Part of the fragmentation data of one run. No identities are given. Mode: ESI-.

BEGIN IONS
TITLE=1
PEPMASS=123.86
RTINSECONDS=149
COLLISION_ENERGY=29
60.93 3
61.76 100
78.40 3
79.57 73
90.89 2
104.12 4
104.89 10
123.91 34
END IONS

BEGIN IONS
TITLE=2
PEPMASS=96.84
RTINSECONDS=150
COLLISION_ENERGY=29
52.04 1
52.81 4
96.74 100
END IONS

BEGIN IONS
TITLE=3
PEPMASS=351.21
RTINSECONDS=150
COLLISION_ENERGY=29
112.83 10
174.99 4
230.97 8
248.92 100
250.06 9
267.08 3
291.07 2
333.23 24
334.18 5
END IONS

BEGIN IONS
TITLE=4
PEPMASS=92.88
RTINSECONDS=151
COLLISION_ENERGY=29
59.95 1
92.82 100
END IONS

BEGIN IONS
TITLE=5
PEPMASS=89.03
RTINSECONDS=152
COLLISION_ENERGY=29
58.94 1
75.88 1
88.75 100
END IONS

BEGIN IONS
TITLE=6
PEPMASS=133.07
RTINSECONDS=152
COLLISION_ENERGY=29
113.85 1
114.74 3
132.79 100
END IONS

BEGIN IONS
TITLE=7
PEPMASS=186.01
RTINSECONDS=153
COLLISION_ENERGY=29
90.81 20
91.78 24
123.83 32
125.00 39
140.90 35
146.93 48
147.90 30
165.89 23
166.86 100
167.95 36
END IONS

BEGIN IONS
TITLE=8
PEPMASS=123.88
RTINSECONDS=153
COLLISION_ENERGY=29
59.85 4
61.74 100
79.59 92
91.91 3
92.89 2
103.79 4
104.84 13
105.90 3
123.79 33
END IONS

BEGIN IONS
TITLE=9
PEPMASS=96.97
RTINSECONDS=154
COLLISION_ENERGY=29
52.76 3
96.65 100
END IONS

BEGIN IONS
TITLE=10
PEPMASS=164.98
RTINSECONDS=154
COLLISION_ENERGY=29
73.82 30
74.80 27
101.97 31
120.85 55
132.89 39
135.70 52
136.88 99
146.92 100
149.01 58
164.91 46
END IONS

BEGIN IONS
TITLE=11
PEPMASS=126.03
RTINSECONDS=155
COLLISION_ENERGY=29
125.12 15
125.97 100
END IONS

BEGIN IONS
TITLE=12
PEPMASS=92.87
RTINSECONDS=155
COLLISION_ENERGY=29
73.96 1
92.80 100
END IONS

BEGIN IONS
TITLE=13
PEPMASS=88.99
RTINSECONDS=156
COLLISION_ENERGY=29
87.90 14
88.74 100
END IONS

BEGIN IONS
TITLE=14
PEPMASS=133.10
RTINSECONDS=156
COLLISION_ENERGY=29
88.94 1
114.85 4
132.94 100
END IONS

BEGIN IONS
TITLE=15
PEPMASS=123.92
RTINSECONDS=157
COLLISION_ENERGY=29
59.70 2
61.76 100
79.59 84
90.69 2
91.76 2
103.79 2
104.88 11
106.02 3
123.85 48
END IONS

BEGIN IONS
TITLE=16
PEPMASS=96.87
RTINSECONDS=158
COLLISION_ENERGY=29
52.69 3
96.74 100
END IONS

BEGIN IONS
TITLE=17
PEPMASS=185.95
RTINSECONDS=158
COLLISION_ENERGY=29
91.86 27
123.91 41
125.01 55
140.92 35
146.98 49
148.00 44
154.89 23
166.00 57
166.91 100
168.04 45
END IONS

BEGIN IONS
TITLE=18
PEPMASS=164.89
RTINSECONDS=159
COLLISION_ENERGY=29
73.83 35
92.77 25
100.83 33
120.83 58
132.85 42
135.82 37
136.92 100
146.94 82
149.00 70
164.88 45
END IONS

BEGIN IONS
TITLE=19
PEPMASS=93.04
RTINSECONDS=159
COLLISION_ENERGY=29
73.99 1
76.91 1
92.74 100
END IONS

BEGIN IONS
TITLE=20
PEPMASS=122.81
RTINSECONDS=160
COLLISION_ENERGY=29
59.79 4
62.03 1
77.82 4
93.89 4
94.95 1
103.95 7
104.92 2
105.86 1
122.78 100
END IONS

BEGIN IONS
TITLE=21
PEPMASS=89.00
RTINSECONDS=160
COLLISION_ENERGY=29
87.92 14
88.83 100
END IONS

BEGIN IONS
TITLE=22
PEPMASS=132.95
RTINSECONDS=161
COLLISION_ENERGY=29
71.00 1
88.08 1
100.96 1
101.87 1
104.87 1
113.96 1
114.78 4
132.79 100
END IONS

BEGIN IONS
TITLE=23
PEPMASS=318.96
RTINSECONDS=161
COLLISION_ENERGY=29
122.83 2
137.91 100
140.04 2
181.88 36
183.04 8
184.06 76
247.05 3
257.05 7
275.03 8
301.08 7
END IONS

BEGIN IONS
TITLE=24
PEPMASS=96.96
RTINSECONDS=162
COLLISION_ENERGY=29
52.73 3
96.72 100
END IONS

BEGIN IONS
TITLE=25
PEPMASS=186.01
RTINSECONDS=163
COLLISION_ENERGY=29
91.84 19
92.73 17
124.00 43
124.86 63
140.92 32
146.95 50
147.92 32
165.85 27
166.83 100
167.97 41
END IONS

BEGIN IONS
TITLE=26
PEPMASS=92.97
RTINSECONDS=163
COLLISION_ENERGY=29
91.91 15
92.78 100
END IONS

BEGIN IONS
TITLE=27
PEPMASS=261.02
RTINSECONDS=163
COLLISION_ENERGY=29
124.92 38
168.96 8
187.01 100
END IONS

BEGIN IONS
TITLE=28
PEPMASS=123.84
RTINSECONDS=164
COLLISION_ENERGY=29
61.72 100
79.10 23
79.74 64
91.73 5
92.99 3
103.96 3
104.94 12
105.98 2
123.83 37
END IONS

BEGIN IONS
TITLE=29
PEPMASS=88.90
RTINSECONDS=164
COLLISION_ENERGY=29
58.99 1
70.93 1
88.76 100
END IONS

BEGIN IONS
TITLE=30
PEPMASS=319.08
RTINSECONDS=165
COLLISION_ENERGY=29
122.96 4
137.80 100
139.99 3
181.90 35
182.90 9
183.87 72
185.08 3
257.17 7
274.98 8
301.00 6
END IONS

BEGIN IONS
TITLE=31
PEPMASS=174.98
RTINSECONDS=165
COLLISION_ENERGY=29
56.79 5
72.81 5
74.79 69
128.92 9
130.01 2
130.99 4
174.95 100
END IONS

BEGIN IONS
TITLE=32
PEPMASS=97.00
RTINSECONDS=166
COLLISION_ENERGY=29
52.73 3
96.69 100
END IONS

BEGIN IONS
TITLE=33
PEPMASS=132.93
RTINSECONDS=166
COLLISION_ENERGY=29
114.84 4
132.91 100
END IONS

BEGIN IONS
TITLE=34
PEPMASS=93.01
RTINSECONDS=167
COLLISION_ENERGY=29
91.82 8
92.80 100
END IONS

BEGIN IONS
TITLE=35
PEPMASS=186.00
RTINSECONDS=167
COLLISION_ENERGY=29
92.94 17
122.81 17
123.78 47
124.96 49
141.00 31
146.90 45
148.00 33
166.06 36
166.97 100
167.98 37
END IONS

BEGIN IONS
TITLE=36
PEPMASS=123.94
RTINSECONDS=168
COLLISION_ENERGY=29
61.69 100
79.00 21
79.80 50
104.08 3
104.92 7
123.84 29
END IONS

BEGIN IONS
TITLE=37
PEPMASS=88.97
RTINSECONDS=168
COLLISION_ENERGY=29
58.97 1
75.97 1
88.66 100
END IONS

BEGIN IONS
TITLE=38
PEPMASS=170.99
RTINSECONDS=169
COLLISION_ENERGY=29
124.94 4
126.08 2
126.87 9
127.83 1
140.94 1
151.85 3
152.93 19
154.00 12
157.00 1
170.99 100
END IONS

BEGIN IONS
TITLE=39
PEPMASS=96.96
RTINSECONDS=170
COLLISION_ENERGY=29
52.61 2
96.83 100
END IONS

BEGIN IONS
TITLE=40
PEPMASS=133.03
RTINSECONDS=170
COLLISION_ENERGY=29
88.90 1
114.90 5
132.94 100
END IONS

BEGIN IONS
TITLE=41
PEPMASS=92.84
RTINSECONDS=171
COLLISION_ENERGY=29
89.88 1
92.85 100
END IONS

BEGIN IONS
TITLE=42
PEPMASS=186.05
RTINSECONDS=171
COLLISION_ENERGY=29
91.81 28
92.96 35
123.84 57
124.99 56
140.95 47
146.94 38
147.95 49
165.92 32
166.90 100
167.92 55
END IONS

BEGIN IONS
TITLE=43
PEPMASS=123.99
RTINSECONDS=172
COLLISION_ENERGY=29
59.85 2
61.69 100
79.68 76
91.94 3
92.81 2
103.91 5
104.76 9
105.88 2
123.80 42
END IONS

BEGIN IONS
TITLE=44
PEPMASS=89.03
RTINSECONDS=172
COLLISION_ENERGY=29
87.81 12
88.79 100
END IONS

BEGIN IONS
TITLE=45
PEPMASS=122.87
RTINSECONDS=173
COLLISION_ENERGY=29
59.07 3
59.77 4
77.70 7
90.88 6
93.90 1
95.03 1
103.84 4
104.84 5
122.74 100
END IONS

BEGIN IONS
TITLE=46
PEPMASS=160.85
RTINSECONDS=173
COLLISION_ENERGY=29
72.84 12
96.86 10
100.85 16
112.79 15
116.71 100
130.40 12
131.10 18
132.93 15
142.87 11
160.81 21
END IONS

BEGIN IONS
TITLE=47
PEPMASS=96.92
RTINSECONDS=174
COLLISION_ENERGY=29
52.70 3
96.62 100
END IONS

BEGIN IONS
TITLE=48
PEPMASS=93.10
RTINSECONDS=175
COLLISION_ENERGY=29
91.87 6
92.84 100
END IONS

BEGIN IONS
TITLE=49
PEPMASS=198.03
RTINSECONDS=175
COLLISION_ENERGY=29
180.94 100
197.98 3
END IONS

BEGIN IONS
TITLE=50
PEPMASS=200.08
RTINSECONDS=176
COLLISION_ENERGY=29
181.93 31
182.92 100
183.99 6
199.89 2
END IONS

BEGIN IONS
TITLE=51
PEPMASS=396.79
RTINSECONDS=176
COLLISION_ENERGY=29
197.93 100
END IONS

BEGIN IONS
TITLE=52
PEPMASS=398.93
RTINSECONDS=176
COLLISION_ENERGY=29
197.97 100
198.98 54
199.98 45
END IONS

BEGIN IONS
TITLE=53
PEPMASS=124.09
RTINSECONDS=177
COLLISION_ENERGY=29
59.87 3
61.73 91
79.49 100
80.45 3
91.17 3
103.80 12
104.81 17
105.80 3
109.82 3
123.73 69
END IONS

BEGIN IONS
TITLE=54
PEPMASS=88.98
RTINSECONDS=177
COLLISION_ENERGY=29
75.88 1
88.79 100
END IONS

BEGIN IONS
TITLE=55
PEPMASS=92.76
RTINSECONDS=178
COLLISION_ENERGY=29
91.93 13
92.83 100
END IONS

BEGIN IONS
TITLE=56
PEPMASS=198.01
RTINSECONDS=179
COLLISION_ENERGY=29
71.82 2
180.89 100
181.98 10
END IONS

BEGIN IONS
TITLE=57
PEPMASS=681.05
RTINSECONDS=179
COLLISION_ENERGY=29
357.11 9
519.01 100
END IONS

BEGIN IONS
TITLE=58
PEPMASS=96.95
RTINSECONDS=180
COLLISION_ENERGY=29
52.72 3
96.67 100
END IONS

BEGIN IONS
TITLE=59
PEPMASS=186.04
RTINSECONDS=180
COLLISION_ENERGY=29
91.78 22
92.81 26
123.93 42
124.92 37
140.99 24
146.99 42
147.86 39
165.71 36
166.94 100
167.88 54
END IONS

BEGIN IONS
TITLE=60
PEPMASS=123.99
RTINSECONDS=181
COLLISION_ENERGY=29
59.69 3
61.75 100
78.81 7
79.79 58
91.84 3
92.96 2
103.84 7
105.00 10
123.95 44
END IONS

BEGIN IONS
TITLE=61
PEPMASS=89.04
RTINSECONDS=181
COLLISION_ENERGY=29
74.93 1
88.80 100
END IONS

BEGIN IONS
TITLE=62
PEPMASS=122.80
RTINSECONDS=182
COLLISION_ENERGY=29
58.84 2
59.92 4
77.87 5
79.92 1
102.07 1
103.00 1
104.01 5
104.91 4
107.94 1
122.93 100
END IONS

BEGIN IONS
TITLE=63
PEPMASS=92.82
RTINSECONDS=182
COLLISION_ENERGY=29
91.87 12
92.81 100
END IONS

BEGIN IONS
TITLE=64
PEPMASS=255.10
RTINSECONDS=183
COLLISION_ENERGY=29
167.92 2
210.23 2
211.48 13
212.17 21
213.24 5
235.98 2
237.16 8
239.92 100
240.93 15
255.04 61
END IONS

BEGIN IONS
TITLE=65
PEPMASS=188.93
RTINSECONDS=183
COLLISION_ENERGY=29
144.71 100
END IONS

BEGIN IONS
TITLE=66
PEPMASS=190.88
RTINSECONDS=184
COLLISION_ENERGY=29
144.91 3
145.92 11
146.92 100
147.93 4
END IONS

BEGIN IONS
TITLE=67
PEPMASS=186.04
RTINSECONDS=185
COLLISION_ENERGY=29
91.82 21
122.94 17
123.92 26
125.04 42
140.85 30
146.99 30
148.04 29
166.00 30
166.88 100
168.00 35
END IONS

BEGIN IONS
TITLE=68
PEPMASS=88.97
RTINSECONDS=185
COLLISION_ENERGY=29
87.94 12
88.83 100
END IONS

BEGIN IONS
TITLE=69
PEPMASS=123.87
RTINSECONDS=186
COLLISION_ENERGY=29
59.71 3
61.71 100
78.35 4
79.64 80
91.90 3
103.89 4
104.84 10
105.71 3
123.86 44
END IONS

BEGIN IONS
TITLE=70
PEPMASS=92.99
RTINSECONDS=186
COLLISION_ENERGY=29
61.00 1
92.76 100
END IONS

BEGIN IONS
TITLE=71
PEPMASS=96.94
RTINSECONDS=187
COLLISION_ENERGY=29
52.67 3
96.73 100
END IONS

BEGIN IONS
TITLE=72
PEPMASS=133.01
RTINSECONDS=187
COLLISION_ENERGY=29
88.76 1
114.68 5
132.85 100
END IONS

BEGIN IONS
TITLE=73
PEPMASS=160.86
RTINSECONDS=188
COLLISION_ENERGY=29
72.80 7
88.82 11
100.73 9
112.86 9
116.72 100
130.93 24
132.36 8
132.99 24
142.93 10
161.01 20
END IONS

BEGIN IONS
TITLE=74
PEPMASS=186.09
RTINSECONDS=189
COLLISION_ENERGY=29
92.71 20
123.84 41
124.90 48
140.98 28
146.94 42
147.89 37
148.84 20
165.84 38
166.98 100
167.90 47
END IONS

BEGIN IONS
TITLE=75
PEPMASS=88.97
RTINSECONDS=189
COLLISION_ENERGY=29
87.89 13
88.78 100
END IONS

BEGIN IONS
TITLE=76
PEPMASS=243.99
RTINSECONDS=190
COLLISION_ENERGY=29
225.86 9
226.85 100
227.88 4
END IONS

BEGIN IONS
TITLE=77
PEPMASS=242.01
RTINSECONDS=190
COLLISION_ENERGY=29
224.92 100
225.95 5
END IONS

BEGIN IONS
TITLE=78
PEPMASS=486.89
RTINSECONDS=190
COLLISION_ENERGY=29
224.87 5
227.00 4
241.97 100
243.08 13
243.89 86
END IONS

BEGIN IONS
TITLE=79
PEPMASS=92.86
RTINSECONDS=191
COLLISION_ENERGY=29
91.67 8
92.79 100
END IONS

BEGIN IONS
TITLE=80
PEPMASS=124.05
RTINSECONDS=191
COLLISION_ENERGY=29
59.64 3
61.58 100
79.57 84
96.88 3
104.02 5
104.81 19
105.58 2
107.86 2
123.92 51
END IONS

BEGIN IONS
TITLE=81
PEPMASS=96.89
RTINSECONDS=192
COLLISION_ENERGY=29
52.64 2
68.88 1
96.73 100
END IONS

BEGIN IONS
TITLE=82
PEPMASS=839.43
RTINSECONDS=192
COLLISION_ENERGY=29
682.32 4
747.47 15
748.48 7
779.36 78
780.41 26
789.44 9
807.42 100
808.53 42
821.39 27
822.34 10
END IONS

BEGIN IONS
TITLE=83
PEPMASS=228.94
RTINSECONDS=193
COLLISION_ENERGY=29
114.94 2
115.95 2
129.92 66
130.85 4
182.86 3
184.97 100
186.06 9
211.07 3
END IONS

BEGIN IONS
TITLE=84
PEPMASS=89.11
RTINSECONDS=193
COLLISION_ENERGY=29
88.01 13
88.83 100
END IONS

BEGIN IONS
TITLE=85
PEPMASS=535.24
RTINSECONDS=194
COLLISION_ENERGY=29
435.30 2
503.17 100
504.22 17
517.35 9
END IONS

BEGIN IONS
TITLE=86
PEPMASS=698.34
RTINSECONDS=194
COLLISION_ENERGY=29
666.30 100
667.41 28
END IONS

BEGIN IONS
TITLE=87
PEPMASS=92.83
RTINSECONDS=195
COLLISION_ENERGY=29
72.90 1
73.89 1
92.82 100
END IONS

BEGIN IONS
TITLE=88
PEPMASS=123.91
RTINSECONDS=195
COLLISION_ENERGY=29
59.79 3
61.72 100
79.58 87
90.79 3
92.75 2
104.84 12
105.73 2
123.78 39
END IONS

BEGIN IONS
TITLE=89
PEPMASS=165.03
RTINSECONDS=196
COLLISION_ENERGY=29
73.81 28
92.76 27
100.92 33
120.94 49
132.77 52
135.83 28
136.93 100
146.93 52
148.96 63
164.92 36
END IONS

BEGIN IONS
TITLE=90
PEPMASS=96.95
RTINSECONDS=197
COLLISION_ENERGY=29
52.75 3
96.67 100
END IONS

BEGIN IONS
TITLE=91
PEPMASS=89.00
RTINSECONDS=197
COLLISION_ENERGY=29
70.88 1
88.84 100
END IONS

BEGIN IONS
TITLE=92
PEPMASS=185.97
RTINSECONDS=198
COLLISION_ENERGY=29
91.86 20
115.82 20
123.97 34
124.91 37
140.93 36
146.98 43
148.01 50
165.80 43
166.86 100
167.93 44
END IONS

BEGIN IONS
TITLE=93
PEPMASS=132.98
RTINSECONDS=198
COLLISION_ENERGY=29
88.86 1
103.95 1
113.90 1
114.80 6
132.89 100
END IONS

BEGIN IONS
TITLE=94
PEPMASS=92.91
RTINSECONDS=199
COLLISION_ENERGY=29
91.92 11
92.75 100
END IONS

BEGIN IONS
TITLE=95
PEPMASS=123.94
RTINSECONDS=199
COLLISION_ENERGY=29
59.82 4
61.78 100
78.48 3
79.62 66
90.82 2
104.74 8
123.85 43
END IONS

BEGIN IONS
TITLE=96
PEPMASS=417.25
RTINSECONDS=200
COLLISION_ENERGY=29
124.93 10
172.94 71
174.10 6
187.02 86
187.99 5
247.01 91
247.92 8
261.12 100
262.23 12
402.22 9
END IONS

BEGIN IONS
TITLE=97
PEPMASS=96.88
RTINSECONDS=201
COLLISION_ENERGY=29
52.58 3
96.63 100
END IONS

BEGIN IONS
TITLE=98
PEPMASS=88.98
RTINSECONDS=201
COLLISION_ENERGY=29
87.90 13
88.77 100
END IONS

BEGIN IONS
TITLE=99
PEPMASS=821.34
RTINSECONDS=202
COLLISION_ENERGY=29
666.34 4
698.33 100
789.31 4
END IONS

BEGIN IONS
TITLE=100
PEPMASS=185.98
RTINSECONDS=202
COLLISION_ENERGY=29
91.81 26
92.91 22
123.84 25
124.80 45
140.99 39
146.92 38
147.85 34
165.83 34
166.94 100
167.95 54
END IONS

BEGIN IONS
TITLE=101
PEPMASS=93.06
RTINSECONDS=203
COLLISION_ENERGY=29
61.00 1
61.90 1
73.04 1
92.79 100
END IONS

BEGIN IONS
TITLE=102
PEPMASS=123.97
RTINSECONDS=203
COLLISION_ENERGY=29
59.71 2
61.69 100
79.70 85
80.70 3
90.77 7
91.87 2
92.79 3
96.73 2
104.96 5
123.85 53
END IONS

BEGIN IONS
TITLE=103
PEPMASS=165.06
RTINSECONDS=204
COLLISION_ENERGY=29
100.87 9
101.86 7
120.92 11
132.87 11
135.79 10
136.95 22
146.90 12
148.82 25
149.86 13
164.94 100
END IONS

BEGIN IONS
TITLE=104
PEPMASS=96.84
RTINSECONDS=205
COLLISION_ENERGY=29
52.60 3
96.67 100
END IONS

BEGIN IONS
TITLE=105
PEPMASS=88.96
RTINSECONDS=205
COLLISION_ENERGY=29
87.92 14
88.82 100
END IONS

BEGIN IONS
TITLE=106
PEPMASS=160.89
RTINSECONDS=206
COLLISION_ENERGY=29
72.77 15
88.78 13
96.75 9
101.01 9
112.77 16
116.74 100
130.90 34
132.76 25
142.90 14
160.86 19
END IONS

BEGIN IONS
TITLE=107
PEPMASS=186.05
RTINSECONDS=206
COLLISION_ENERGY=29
91.81 27
121.94 22
123.91 50
124.90 60
140.96 31
146.95 53
147.91 68
165.85 52
166.89 100
167.89 62
END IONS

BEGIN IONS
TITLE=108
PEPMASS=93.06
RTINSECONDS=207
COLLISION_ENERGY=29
61.96 1
92.70 100
END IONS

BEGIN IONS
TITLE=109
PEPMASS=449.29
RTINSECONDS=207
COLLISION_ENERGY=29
210.91 3
238.88 20
240.03 2
240.96 100
241.94 5
256.82 67
258.00 4
258.94 4
END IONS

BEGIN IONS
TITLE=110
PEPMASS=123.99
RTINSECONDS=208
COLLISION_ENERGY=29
59.79 6
61.73 100
79.02 25
79.68 71
90.88 4
93.13 4
103.80 5
104.77 9
105.93 4
123.85 55
END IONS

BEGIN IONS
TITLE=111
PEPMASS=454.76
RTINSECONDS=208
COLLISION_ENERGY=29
223.32 68
243.15 78
282.23 100
393.34 67
410.83 92
422.18 84
423.85 74
431.94 63
436.97 58
446.21 75
END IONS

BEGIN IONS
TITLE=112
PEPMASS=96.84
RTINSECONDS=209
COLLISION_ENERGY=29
52.78 3
96.71 100
END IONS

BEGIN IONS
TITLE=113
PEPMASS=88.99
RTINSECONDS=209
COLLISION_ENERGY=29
87.83 11
88.76 100
END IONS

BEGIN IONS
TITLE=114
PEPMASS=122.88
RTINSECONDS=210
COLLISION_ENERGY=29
58.66 2
77.85 7
96.90 1
103.99 1
104.98 1
120.91 1
122.88 100
END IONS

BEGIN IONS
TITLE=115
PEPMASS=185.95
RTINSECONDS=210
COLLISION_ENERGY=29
91.79 27
121.95 24
123.95 29
124.92 43
140.86 32
147.12 38
148.03 27
166.04 38
166.96 100
167.93 29
END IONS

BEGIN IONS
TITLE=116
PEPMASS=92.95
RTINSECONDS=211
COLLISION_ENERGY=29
59.90 1
72.88 1
92.67 100
END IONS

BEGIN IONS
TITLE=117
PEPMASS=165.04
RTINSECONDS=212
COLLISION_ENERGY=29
73.82 39
92.76 32
100.91 51
120.92 47
132.84 61
135.93 51
136.92 100
146.88 92
148.88 94
164.91 48
END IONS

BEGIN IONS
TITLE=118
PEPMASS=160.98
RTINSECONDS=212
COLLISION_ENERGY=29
72.78 16
96.78 10
100.81 13
112.89 9
114.55 10
116.77 100
130.99 35
132.94 22
142.86 15
160.97 23
END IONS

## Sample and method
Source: Nicotiana tabacum
Method: LC-MS negative ion mode, Thermo LTQ
Strain: White Burley
Material: leaf
Data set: M-CMV infected Nicotiana tabacum
Repository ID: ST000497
